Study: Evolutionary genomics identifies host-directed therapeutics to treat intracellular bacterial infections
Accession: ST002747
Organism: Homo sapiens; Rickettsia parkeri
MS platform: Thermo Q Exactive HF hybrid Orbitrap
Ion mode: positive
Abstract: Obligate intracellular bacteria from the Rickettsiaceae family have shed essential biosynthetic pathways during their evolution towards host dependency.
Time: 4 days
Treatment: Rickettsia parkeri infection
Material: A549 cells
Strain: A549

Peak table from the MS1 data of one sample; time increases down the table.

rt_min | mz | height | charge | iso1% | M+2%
10.83 | 1022.9115 | 6.1e6 | - | - | -
10.83 | 932.7709 | 4.5e6 | 1 | 28 | -
10.83 | 957.7886 | 4.2e6 | - | - | -
10.83 | 906.7563 | 3.7e6 | - | - | -
10.83 | 947.8281 | 1.1e6 | - | - | -
10.83 | 946.8240 | 9.9e5 | - | - | -
10.84 | 897.8106 | 1.6e6 | - | - | -
10.84 | 1019.9212 | 1.3e6 | - | - | -
10.84 | 238.2040 | 1.0e6 | - | - | -
10.84 | 238.4551 | 8.9e5 | - | - | -
10.85 | 609.5247 | 2.1e6 | - | - | -
10.85 | 870.7915 | 1.6e6 | - | - | -
10.85 | 424.3636 | 8.8e5 | - | - | -
10.85 | 770.6818 | 1.6e6 | - | - | -
10.85 | 919.7722 | 1.1e6 | - | - | -
10.85 | 892.7817 | 9.4e5 | - | - | -
10.86 | 913.7626 | 8.1e6 | 1 | 67 | 23
10.86 | 887.7471 | 6.0e6 | 1 | 56 | -
10.86 | 563.5402 | 5.4e6 | 1 | 43 | -
10.86 | 537.5232 | 4.2e6 | 1 | 45 | -
10.86 | 1024.9203 | 2.1e6 | - | - | -
10.86 | 923.8219 | 2.0e6 | 1 | 49 | -
10.86 | 958.7869 | 1.9e6 | - | - | -
10.86 | 1018.9189 | 1.7e6 | - | - | -
10.86 | 227.1976 | 1.5e6 | 2 | 32 | -
10.86 | 984.8042 | 1.2e6 | - | - | -
10.86 | 1056.8835 | 1.2e6 | - | - | -
10.86 | 638.5722 | 1.1e6 | - | - | -
10.86 | 938.8554 | 9.7e5 | 1 | 80 | -
10.86 | 1017.8657 | 9.3e5 | - | - | -
10.86 | 227.2044 | 9.2e5 | - | - | -
10.86 | 227.4486 | 9.2e5 | - | - | -
10.87 | 992.9021 | 8.3e6 | 1 | 63 | 23
10.87 | 966.8882 | 6.3e6 | 1 | 67 | 20
10.87 | 612.5564 | 1.5e6 | - | - | -
10.87 | 939.7768 | 1.3e6 | 1 | 76 | -
10.87 | 964.8744 | 1.3e6 | 1 | 83 | -
10.87 | 589.5561 | 9.5e5 | 1 | 53 | -
10.87 | 795.7644 | 7.8e5 | - | - | -
10.87 | 1062.9416 | 2.3e6 | 1 | 79 | 42
10.87 | 865.7606 | 1.3e6 | - | - | -
10.87 | 220.6940 | 9.9e5 | - | - | -
10.88 | 949.8345 | 1.9e6 | - | - | -
10.88 | 983.8033 | 1.7e6 | - | - | -
10.88 | 1088.9567 | 1.1e6 | - | - | -
10.88 | 1025.9274 | 7.9e5 | - | - | -
10.89 | 856.7809 | 7.0e6 | 1 | 71 | -
10.89 | 794.7599 | 1.4e6 | - | - | -
10.90 | 1048.9285 | 2.2e6 | 1 | 86 | 46
10.90 | 1054.8783 | 1.8e6 | 1 | 79 | -
10.90 | 625.5191 | 9.9e5 | - | - | -
10.90 | 238.2111 | 8.7e5 | - | - | -
10.91 | 521.5129 | 1.3e6 | - | - | -
10.91 | 599.5039 | 8.5e5 | - | - | -
10.92 | 909.8599 | 1.9e6 | - | - | -
10.92 | 855.7411 | 8.0e6 | - | - | -
10.92 | 956.8442 | 1.6e6 | - | - | -
10.92 | 258.0979 | 1.1e6 | - | - | -
10.93 | 578.5222 | 9.2e6 | 1 | 23 | -
10.93 | 907.8492 | 5.9e6 | 1 | 37 | -
10.93 | 821.7809 | 1.9e6 | - | - | -
10.93 | 898.7343 | 1.5e6 | - | - | -
10.94 | 894.8476 | 2.6e6 | 1 | 64 | -
10.94 | 552.5074 | 2.4e6 | - | - | -
10.94 | 537.5361 | 1.9e6 | - | - | -
10.94 | 300.1446 | 1.9e6 | - | - | -
10.94 | 851.2335 | 1.7e6 | - | - | -
10.94 | 236.7162 | 1.1e6 | - | - | -
10.94 | 878.2807 | 4.7e6 | 1 | 51 | -
10.94 | 876.3477 | 2.5e6 | 3 | 106 | -
10.94 | 228.1052 | 1.7e6 | - | - | -
10.94 | 850.3520 | 1.5e6 | - | - | -
10.95 | 856.7435 | 3.5e6 | 1 | 39 | -
10.95 | 877.2743 | 3.1e6 | - | - | -
10.96 | 225.7000 | 8.4e6 | - | - | -
10.96 | 551.5034 | 5.7e6 | - | - | -
10.96 | 820.7766 | 2.8e6 | - | - | -
10.96 | 875.3055 | 2.6e6 | - | - | -
10.96 | 904.3593 | 2.3e6 | - | - | -
10.96 | 852.1974 | 1.8e6 | - | - | -
10.97 | 902.9012 | 3.9e6 | - | - | -
10.97 | 903.3041 | 3.6e6 | - | - | -
10.97 | 902.9529 | 2.6e6 | - | - | -
10.97 | 576.5075 | 1.3e6 | - | - | -
10.97 | 236.9671 | 8.1e5 | - | - | -
10.97 | 225.7072 | 6.1e6 | 2 | 25 | -
10.97 | 392.2280 | 3.9e6 | - | - | -
10.97 | 301.7860 | 3.7e6 | - | - | -
10.98 | 1326.2773 | 6.3e6 | 1 | 108 | -
10.98 | 604.5378 | 6.2e6 | 1 | 48 | -
10.98 | 897.7324 | 2.2e6 | - | - | -
10.98 | 226.2020 | 2.0e6 | - | - | -
10.98 | 877.3154 | 2.0e6 | - | - | -
10.98 | 901.2564 | 1.9e6 | 1 | 67 | -
10.98 | 1333.3237 | 1.6e6 | 1 | 104 | -
10.98 | 905.3649 | 1.3e6 | - | - | -
10.98 | 258.0978 | 1.2e6 | - | - | -
10.99 | 948.8366 | 1.4e6 | - | - | -
10.99 | 341.2437 | 1.3e6 | - | - | -
10.99 | 225.9509 | 5.9e6 | - | - | -
10.99 | 225.9580 | 4.3e6 | - | - | -
10.99 | 904.3063 | 1.8e6 | - | - | -
11.00 | 301.7953 | 6.7e6 | - | - | -
11.00 | 896.8100 | 2.3e6 | - | - | -
11.01 | 960.8397 | 5.7e6 | 1 | 68 | -
11.01 | 668.6345 | 3.7e6 | 1 | 49 | -
11.01 | 459.3545 | 2.7e6 | - | - | -
11.01 | 923.7481 | 2.5e6 | 1 | 51 | -
11.01 | 304.1755 | 1.6e6 | - | - | -
11.02 | 908.7728 | 9.0e6 | 1 | 30 | -
11.02 | 1319.2361 | 6.6e6 | 1 | 125 | 63
11.02 | 968.9018 | 1.7e6 | - | - | -
11.02 | 846.7927 | 2.3e6 | 1 | 56 | -
11.02 | 980.9024 | 2.2e6 | - | - | -
11.02 | 631.5663 | 1.7e6 | - | - | -
11.02 | 1036.9273 | 1.4e6 | - | - | -
11.02 | 242.1208 | 1.2e6 | - | - | -
11.02 | 925.8358 | 8.1e5 | - | - | -
11.03 | 966.8474 | 6.0e6 | 1 | 79 | -
11.03 | 1293.2185 | 3.6e6 | 1 | 101 | 45
11.03 | 575.5035 | 3.2e6 | - | - | -
11.03 | 923.8258 | 2.9e6 | - | - | -
11.03 | 889.7623 | 1.6e6 | - | - | -
11.03 | 694.6501 | 1.3e6 | - | - | -
11.03 | 1048.9269 | 1.1e6 | - | - | -
11.03 | 606.5543 | 1.1e6 | - | - | -
11.04 | 232.2111 | 1.8e6 | - | - | -
11.04 | 1346.2517 | 1.6e6 | - | - | -
11.04 | 232.4619 | 1.3e6 | - | - | -
11.04 | 349.2053 | 1.0e6 | - | - | -
11.04 | 897.8108 | 1.9e6 | - | - | -
11.04 | 949.7607 | 1.2e6 | - | - | -
11.04 | 949.8443 | 8.5e5 | - | - | -
11.04 | 232.7063 | 7.8e5 | - | - | -
11.05 | 838.7846 | 3.1e6 | 1 | 67 | -
11.05 | 232.4548 | 1.5e6 | - | - | -
11.05 | 822.7131 | 8.9e5 | - | - | -
11.05 | 630.5536 | 8.1e5 | - | - | -
11.06 | 922.8237 | 3.7e6 | - | - | -
11.06 | 1056.8949 | 3.0e6 | - | - | -
11.06 | 662.5723 | 1.1e6 | - | - | -
11.07 | 933.7883 | 8.4e6 | 1 | 41 | -
11.07 | 852.8381 | 1.6e6 | - | - | -
11.07 | 869.7572 | 1.2e6 | - | - | -
11.07 | 783.7631 | 5.3e6 | 1 | 30 | -
11.07 | 509.4930 | 3.1e6 | - | - | -
11.07 | 232.2039 | 2.4e6 | - | - | -
11.07 | 1012.8709 | 1.3e6 | - | - | -
11.07 | 523.4728 | 1.1e6 | - | - | -
11.07 | 950.7650 | 8.2e5 | - | - | -
11.08 | 1030.8791 | 6.3e6 | - | - | -
11.08 | 986.8552 | 2.4e6 | 1 | 79 | -
11.09 | 1013.9296 | 9.6e6 | - | - | -
11.09 | 992.8622 | 2.9e6 | 1 | 66 | -
11.09 | 928.9420 | 1.8e6 | - | - | -
11.09 | 866.8532 | 1.6e6 | 1 | 55 | -
11.09 | 765.7324 | 8.1e5 | - | - | -
11.10 | 792.7524 | 1.9e6 | - | - | -
11.10 | 1031.8834 | 5.6e6 | - | - | -
11.10 | 872.8070 | 2.8e6 | - | - | -
11.10 | 1057.8967 | 2.1e6 | - | - | -
11.10 | 1011.9140 | 1.4e6 | - | - | -
11.10 | 853.8416 | 1.1e6 | - | - | -
11.10 | 1083.9136 | 9.5e5 | - | - | -
11.10 | 1088.9574 | 9.0e5 | - | - | -
11.11 | 562.5279 | 3.5e6 | - | - | -
11.11 | 510.4968 | 1.3e6 | - | - | -
11.11 | 601.5197 | 9.0e5 | - | - | -
11.12 | 878.8539 | 1.0e7 | 1 | 57 | 17
11.12 | 892.8699 | 8.6e6 | 1 | 64 | 22
11.12 | 817.7642 | 5.4e6 | 1 | 48 | -
11.12 | 549.4879 | 3.4e6 | 1 | 38 | -
11.12 | 791.7491 | 3.1e6 | - | - | -
11.12 | 898.8223 | 2.8e6 | 1 | 67 | -
11.12 | 238.7076 | 1.4e6 | 2 | 33 | -
11.12 | 841.7528 | 1.3e6 | - | - | -
11.12 | 238.9586 | 9.2e5 | - | - | -
11.12 | 535.5088 | 1.1e7 | 1 | 38 | -
11.12 | 1038.9423 | 8.1e6 | 1 | 67 | -
11.12 | 1024.9269 | 7.2e6 | 1 | 75 | -
11.12 | 959.8039 | 4.9e6 | - | - | -
11.12 | 301.7974 | 2.4e6 | - | - | -
11.12 | 932.8952 | 1.1e6 | - | - | -
11.12 | 1019.8821 | 9.9e5 | - | - | -
11.13 | 537.5237 | 8.6e6 | - | - | -
11.13 | 1082.9106 | 1.2e6 | - | - | -
11.14 | 561.5244 | 9.1e6 | - | - | -
11.14 | 944.9015 | 5.5e6 | - | - | -
11.14 | 840.7501 | 4.2e6 | - | - | -
11.14 | 813.7308 | 3.6e6 | 1 | 59 | 19
11.14 | 843.7808 | 2.3e6 | 1 | 60 | 23
11.14 | 238.7152 | 9.9e5 | - | - | -
11.14 | 339.2895 | 7.9e5 | - | - | -
11.14 | 975.7758 | 7.7e5 | - | - | -
11.15 | 960.8037 | 3.0e6 | - | - | -
11.15 | 895.7725 | 2.5e6 | - | - | -
11.15 | 873.8101 | 1.7e6 | - | - | -
11.15 | 1018.8796 | 1.4e6 | - | - | -
11.15 | 589.5558 | 4.6e6 | 1 | 42 | -
11.15 | 538.5270 | 3.5e6 | - | - | -
11.16 | 839.7468 | 6.9e6 | - | - | -
11.16 | 983.8745 | 5.5e6 | - | - | -
11.16 | 819.7712 | 1.1e6 | - | - | -
11.17 | 1050.9428 | 3.5e6 | - | - | -
11.17 | 866.7654 | 2.5e6 | 1 | 33 | -
11.17 | 922.7874 | 1.5e6 | - | - | -
11.17 | 896.7730 | 1.1e6 | - | - | -
11.17 | 930.8854 | 4.8e6 | 1 | 82 | -
11.17 | 301.7879 | 2.4e6 | - | - | -
11.17 | 746.6816 | 9.1e5 | - | - | -
11.17 | 901.8364 | 8.2e5 | - | - | -
11.19 | 945.9065 | 3.9e6 | - | - | -
11.19 | 985.8198 | 3.2e6 | 1 | 69 | -
11.19 | 1051.9461 | 2.8e6 | - | - | -
11.19 | 921.7883 | 2.0e6 | - | - | -
11.20 | 1064.9579 | 4.2e6 | 1 | 76 | -
11.20 | 865.7617 | 3.7e6 | - | - | -
11.20 | 925.8413 | 1.6e6 | - | - | -
11.20 | 1076.9572 | 1.6e6 | - | - | -
11.21 | 1011.8366 | 1.7e6 | - | - | -
11.21 | 1090.9733 | 1.7e6 | 1 | 84 | 37
11.21 | 908.7735 | 1.5e6 | - | - | -
11.21 | 587.5404 | 1.4e6 | - | - | -
11.22 | 987.8219 | 9.6e5 | - | - | -
11.22 | 934.7869 | 2.2e6 | - | - | -
11.22 | 1077.9615 | 1.3e6 | - | - | -
11.23 | 994.9218 | 3.7e6 | 1 | 68 | -
11.24 | 924.8390 | 2.3e6 | - | - | -
11.24 | 772.6966 | 1.7e6 | 1 | 65 | -
11.24 | 957.9055 | 1.2e6 | - | - | -
11.25 | 941.7934 | 4.2e6 | 1 | 70 | 25
11.25 | 915.7777 | 4.0e6 | 1 | 80 | -
11.25 | 1020.9352 | 3.0e6 | 1 | 92 | 31
11.25 | 970.9200 | 2.1e6 | - | - | -
11.25 | 950.8535 | 1.6e6 | 1 | 92 | 58
11.25 | 627.5352 | 1.1e6 | - | - | -
11.25 | 947.8046 | 9.8e5 | 1 | 77 | -
11.25 | 962.8532 | 6.5e6 | 1 | 84 | -
11.25 | 891.7775 | 2.2e6 | 1 | 63 | -
11.25 | 971.9241 | 2.1e6 | - | - | -
11.25 | 996.9352 | 1.8e6 | 1 | 65 | -
11.25 | 591.5712 | 1.5e6 | 1 | 38 | -
11.25 | 565.5563 | 1.4e6 | 1 | 57 | -
11.25 | 1012.8365 | 9.9e5 | - | - | -
11.25 | 637.5566 | 8.1e5 | - | - | -
11.26 | 796.7763 | 9.5e5 | 1 | 61 | -
11.27 | 988.8705 | 2.6e6 | 1 | 58 | -
11.27 | 613.5581 | 1.1e6 | - | - | -
11.27 | 967.8898 | 8.0e5 | - | - | -
11.28 | 968.8626 | 8.7e6 | 1 | 77 | -
11.28 | 822.7915 | 5.0e6 | 1 | 73 | 19
11.28 | 983.9225 | 8.2e5 | - | - | -
11.28 | 848.8077 | 6.6e6 | 1 | 67 | -
11.29 | 880.2977 | 9.4e5 | - | - | -
11.29 | 393.2315 | 8.2e5 | - | - | -
11.31 | 994.8769 | 3.8e6 | - | - | -
11.31 | 925.7621 | 1.9e6 | - | - | -
11.31 | 1017.9524 | 1.7e6 | - | - | -
11.31 | 906.3785 | 1.1e6 | 1 | 63 | -
11.31 | 931.3640 | 9.0e5 | - | - | -
11.31 | 934.8713 | 6.7e6 | 1 | 46 | 22
11.31 | 605.5505 | 6.4e6 | - | - | -
11.31 | 883.7729 | 6.3e6 | - | - | -
11.31 | 946.8717 | 5.2e6 | - | - | -
11.31 | 226.2113 | 4.2e6 | - | - | -
11.31 | 977.9226 | 3.1e6 | - | - | -
11.31 | 631.5657 | 3.1e6 | 1 | 49 | -
11.31 | 226.4620 | 2.7e6 | - | - | -
11.31 | 991.9363 | 2.4e6 | - | - | -
11.31 | 460.3580 | 9.1e5 | - | - | -
11.31 | 903.2677 | 8.1e5 | - | - | -
11.32 | 921.8628 | 1.5e6 | 1 | 53 | -
11.32 | 906.3280 | 8.0e5 | - | - | -
11.32 | 927.8510 | 8.0e5 | - | - | -
11.33 | 852.8017 | 6.2e6 | 1 | 60 | 19
11.33 | 226.2042 | 6.0e6 | 2 | 22 | -
11.33 | 226.4549 | 3.9e6 | - | - | -
11.33 | 995.8801 | 3.5e6 | - | - | -
11.33 | 579.5353 | 1.9e6 | 1 | 42 | -
11.33 | 899.7460 | 9.1e5 | 1 | 72 | -
11.34 | 990.9332 | 1.0e7 | - | - | -
11.34 | 960.8941 | 8.6e6 | 1 | 61 | -
11.34 | 1016.9489 | 6.4e6 | - | - | -
11.34 | 577.5191 | 4.4e6 | - | - | -
11.34 | 232.7079 | 3.6e6 | 2 | 26 | -
11.34 | 606.5536 | 3.2e6 | 1 | 24 | -
11.34 | 947.8797 | 2.6e6 | - | - | -
11.34 | 951.9056 | 1.9e6 | - | - | -
11.34 | 952.7816 | 1.1e6 | 1 | 46 | -
11.34 | 930.3355 | 9.2e5 | - | - | -
11.34 | 329.0056 | 8.1e5 | - | - | -
11.34 | 232.7153 | 2.5e6 | 2 | 27 | -
11.34 | 905.3200 | 1.7e6 | - | - | -
11.34 | 226.7125 | 7.8e5 | - | - | -
11.35 | 232.9661 | 1.6e6 | - | - | -
11.36 | 884.7711 | 2.9e6 | 1 | 35 | 19
11.37 | 910.7871 | 6.0e6 | 1 | 30 | 10
11.37 | 603.5347 | 3.7e6 | 1 | 55 | -
11.37 | 232.9588 | 2.6e6 | - | - | -
11.37 | 926.7655 | 1.3e6 | - | - | -
11.37 | 951.7767 | 1.2e6 | - | - | -
11.37 | 1014.8861 | 1.0e6 | - | - | -
11.37 | 565.5675 | 1.1e6 | - | - | -
11.38 | 537.5359 | 1.4e6 | - | - | -
11.39 | 935.8041 | 9.9e6 | 1 | 48 | -
11.39 | 1040.9580 | 8.2e6 | 1 | 83 | 28
11.39 | 239.2117 | 1.4e6 | 2 | 30 | -
11.39 | 1084.9258 | 1.4e6 | 1 | 89 | -
11.39 | 1022.9482 | 1.2e6 | 1 | 75 | -
11.39 | 239.4627 | 9.3e5 | - | - | -
11.39 | 424.3638 | 1.2e6 | - | - | -
11.39 | 999.9120 | 8.4e5 | - | - | -
11.40 | 1026.9425 | 7.5e6 | 1 | 73 | -
11.40 | 874.8243 | 4.5e6 | 1 | 58 | -
11.40 | 1021.8977 | 1.4e6 | - | - | -
11.41 | 961.8197 | 5.2e6 | 1 | 63 | -
11.41 | 866.8169 | 1.3e6 | 1 | 61 | -
11.41 | 977.7922 | 9.8e5 | 1 | 50 | -
11.41 | 239.2190 | 9.1e5 | - | - | -
11.41 | 918.7990 | 8.2e5 | - | - | -
11.42 | 1052.9587 | 3.3e6 | - | - | -
11.42 | 936.8420 | 1.7e6 | - | - | -
11.42 | 1046.9112 | 8.2e5 | - | - | -
11.43 | 900.8390 | 5.2e6 | 1 | 70 | 16
11.43 | 926.8545 | 2.3e6 | 1 | 61 | -
11.43 | 369.3517 | 1.9e6 | - | - | -
11.43 | 1020.8928 | 1.6e6 | - | - | -
11.43 | 552.5069 | 1.1e6 | - | - | -
11.43 | 370.3549 | 7.8e5 | - | - | -
11.44 | 1058.9112 | 4.4e6 | 1 | 77 | -
11.44 | 1066.9738 | 4.0e6 | 1 | 69 | -
11.45 | 1053.9622 | 2.6e6 | - | - | -
11.45 | 589.5558 | 1.1e7 | 1 | 45 | -
11.45 | 841.7623 | 9.7e6 | 1 | 59 | 19
11.45 | 933.9053 | 9.7e6 | - | - | -
11.45 | 892.8310 | 9.2e6 | 1 | 59 | 24
11.45 | 551.5036 | 3.0e6 | - | - | -
11.45 | 815.7466 | 2.6e6 | 1 | 61 | -
11.45 | 847.8023 | 1.4e6 | - | - | -
11.45 | 1047.9137 | 7.9e5 | - | - | -
11.46 | 867.7780 | 9.0e6 | 1 | 59 | -
11.46 | 894.8845 | 4.6e6 | - | - | -
11.46 | 820.7837 | 3.9e6 | 1 | 37 | -
11.46 | 987.8359 | 2.7e6 | 1 | 57 | -
11.46 | 793.7648 | 2.3e6 | 1 | 64 | -
11.46 | 578.5228 | 2.2e6 | - | - | -
11.46 | 896.8913 | 9.5e5 | - | - | -
11.47 | 878.8544 | 1.2e6 | - | - | -
11.47 | 947.9211 | 9.3e6 | 1 | 35 | 8
11.47 | 845.7964 | 5.0e6 | 1 | 64 | -
11.47 | 880.8693 | 4.7e6 | 1 | 59 | 22
11.47 | 935.9135 | 7.7e5 | - | - | -
11.48 | 895.8878 | 2.8e6 | - | - | -
11.48 | 892.8695 | 2.2e6 | 1 | 64 | -
11.48 | 962.8572 | 1.4e6 | - | - | -
11.48 | 909.8950 | 9.9e5 | - | - | -
11.49 | 819.7807 | 6.4e6 | - | - | -
11.49 | 857.7361 | 1.0e6 | 1 | 58 | -
11.50 | 934.9105 | 3.2e6 | - | - | -
11.50 | 1093.9935 | 1.9e6 | - | - | -
11.50 | 869.7847 | 1.9e6 | 1 | 26 | -
11.50 | 952.8699 | 1.1e6 | - | - | -
11.50 | 879.8621 | 9.8e5 | - | - | -
11.50 | 883.7516 | 8.9e5 | 1 | 70 | -
11.50 | 591.5713 | 3.5e6 | 1 | 51 | -
11.50 | 1078.9745 | 2.0e6 | 1 | 70 | -
11.50 | 959.9211 | 2.0e6 | - | - | -
11.50 | 974.9406 | 8.6e5 | - | - | -
11.51 | 565.5518 | 4.2e6 | 1 | 45 | 7
11.52 | 970.8787 | 9.9e6 | 1 | 68 | -
11.52 | 1092.9896 | 2.2e6 | - | - | -
11.52 | 535.5090 | 1.5e6 | 1 | 47 | -
11.52 | 923.8039 | 1.4e6 | 1 | 45 | -
11.52 | 871.8120 | 9.8e5 | - | - | -
11.52 | 1014.8519 | 1.3e6 | - | - | -
11.52 | 949.8199 | 1.2e6 | 1 | 52 | -
11.55 | 958.9178 | 3.0e6 | - | - | -
11.55 | 1039.8662 | 8.4e5 | - | - | -
11.55 | 1013.8510 | 1.8e6 | - | - | -
11.56 | 1104.9905 | 9.3e5 | 1 | 66 | -
11.57 | 972.9337 | 3.8e6 | 1 | 72 | -
11.57 | 774.7129 | 2.0e6 | 1 | 62 | 19
11.57 | 1016.9013 | 9.2e5 | - | - | -
11.57 | 1119.0049 | 8.3e5 | 1 | 87 | 43
11.58 | 965.8739 | 5.2e6 | - | - | -
11.58 | 893.7933 | 4.0e6 | 1 | 69 | 24
11.58 | 984.9341 | 1.8e6 | 1 | 84 | -
11.58 | 943.8091 | 1.2e6 | 1 | 65 | -
11.59 | 990.8852 | 2.6e6 | 1 | 82 | -
11.59 | 969.8241 | 9.3e5 | 1 | 61 | -
11.60 | 964.8702 | 7.1e6 | - | - | -
11.60 | 919.8083 | 3.4e6 | 1 | 69 | 23
11.60 | 998.9509 | 2.9e6 | 1 | 82 | -
11.60 | 945.8214 | 1.1e6 | 1 | 54 | -
11.61 | 824.8072 | 1.3e6 | 1 | 55 | -
11.61 | 565.5676 | 1.1e6 | - | - | -
11.61 | 1024.9670 | 9.6e5 | 1 | 75 | -
11.61 | 897.8282 | 8.2e5 | 1 | 62 | -
11.61 | 800.7279 | 1.2e6 | 1 | 53 | -
11.61 | 615.5713 | 1.0e6 | - | - | -
